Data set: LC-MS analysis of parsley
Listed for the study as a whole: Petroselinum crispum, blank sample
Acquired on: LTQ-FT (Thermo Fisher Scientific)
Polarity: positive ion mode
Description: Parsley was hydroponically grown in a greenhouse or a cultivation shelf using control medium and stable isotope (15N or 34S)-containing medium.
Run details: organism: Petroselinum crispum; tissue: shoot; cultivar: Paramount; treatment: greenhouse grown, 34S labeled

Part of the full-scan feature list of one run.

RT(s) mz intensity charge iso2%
561 265.015 7.0e4 - -
565 267.013 3.3e4 - -
567 581.568 4.2e4 - -
567 526.182 4.2e4 - -
567 480.437 3.7e4 - -
567 649.984 3.7e4 - -
567 613.876 3.5e4 - -
567 480.429 3.3e4 - -
567 257.976 3.3e4 - -
567 552.491 3.2e4 - -
567 690.605 2.8e4 - -
567 736.644 2.6e4 - -
569 581.578 7.2e4 - -
569 526.192 7.0e4 - -
569 613.886 5.2e4 - -
569 1381.194 5.2e4 - -
569 690.621 5.0e4 - -
569 1104.971 4.8e4 - -
569 552.500 3.7e4 - -
571 650.005 5.0e4 - -
571 736.668 3.5e4 - -
571 296.970 2.4e4 - -
573 581.592 9.0e4 - -
573 526.200 8.7e4 - -
573 650.011 7.8e4 - -
573 613.898 6.9e4 - -
573 480.446 6.6e4 - -
573 690.635 5.9e4 - -
573 552.512 5.4e4 - -
573 850.000 4.4e4 - -
573 789.288 3.2e4 - -
573 1227.760 2.8e4 - -
573 218.983 2.8e4 - -
573 502.285 2.8e4 - -
573 208.038 2.2e4 - -
574 213.018 1.2e5 - -
574 241.999 8.7e4 - -
574 243.997 3.5e4 - -
574 151.035 3.1e4 - -
574 423.954 2.9e4 - -
576 266.016 5.1e4 - -
576 283.026 2.8e4 - -
576 381.048 2.4e4 - -
578 282.990 3.2e4 - -
578 553.913 2.4e4 - -
578 185.023 2.3e4 - -
580 581.609 8.8e4 - -
580 650.035 8.5e4 - -
580 442.027 4.0e4 - -
580 409.284 3.9e4 - -
580 789.326 3.4e4 - -
580 234.961 3.1e4 - -
580 356.474 2.5e4 - -
582 613.915 1.0e5 - -
582 151.035 5.6e4 - -
582 243.000 4.8e4 - -
582 502.294 4.1e4 - -
582 425.952 3.6e4 - -
584 613.930 9.5e4 - -
584 552.538 7.9e4 - -
584 552.520 7.6e4 - -
584 267.013 7.5e4 - -
584 439.932 5.2e4 - -
584 208.039 4.3e4 - -
584 423.955 3.5e4 - -
584 218.983 2.5e4 - -
584 334.870 2.1e4 - -
586 197.040 6.6e4 1 -
586 442.022 6.5e4 - -
586 850.021 6.3e4 - -
586 920.853 5.2e4 - -
586 409.278 4.6e4 - -
586 356.469 4.5e4 - -
586 334.866 4.0e4 - -
586 1112.812 3.4e4 - -
586 169.045 2.9e4 - -
586 315.730 2.5e4 - -
588 151.035 5.7e4 - -
588 299.003 3.7e4 - -
588 613.946 3.4e4 - -
588 394.676 2.4e4 - -
590 480.474 9.9e4 - -
590 242.000 9.9e4 - -
590 736.717 9.5e4 - -
590 442.035 6.7e4 - -
590 789.336 5.7e4 - -
590 192.061 5.6e4 - -
590 381.066 5.2e4 - -
590 234.961 4.7e4 - -
590 356.481 4.2e4 - -
590 526.247 4.1e4 - -
590 190.001 3.5e4 - -
590 285.972 3.1e4 - -
592 410.951 4.1e4 - -
592 394.973 3.9e4 - -
592 369.924 3.5e4 - -
592 259.974 2.7e4 - -
593 197.041 9.6e4 - -
593 613.906 9.6e4 - -
593 1105.048 7.3e4 - -
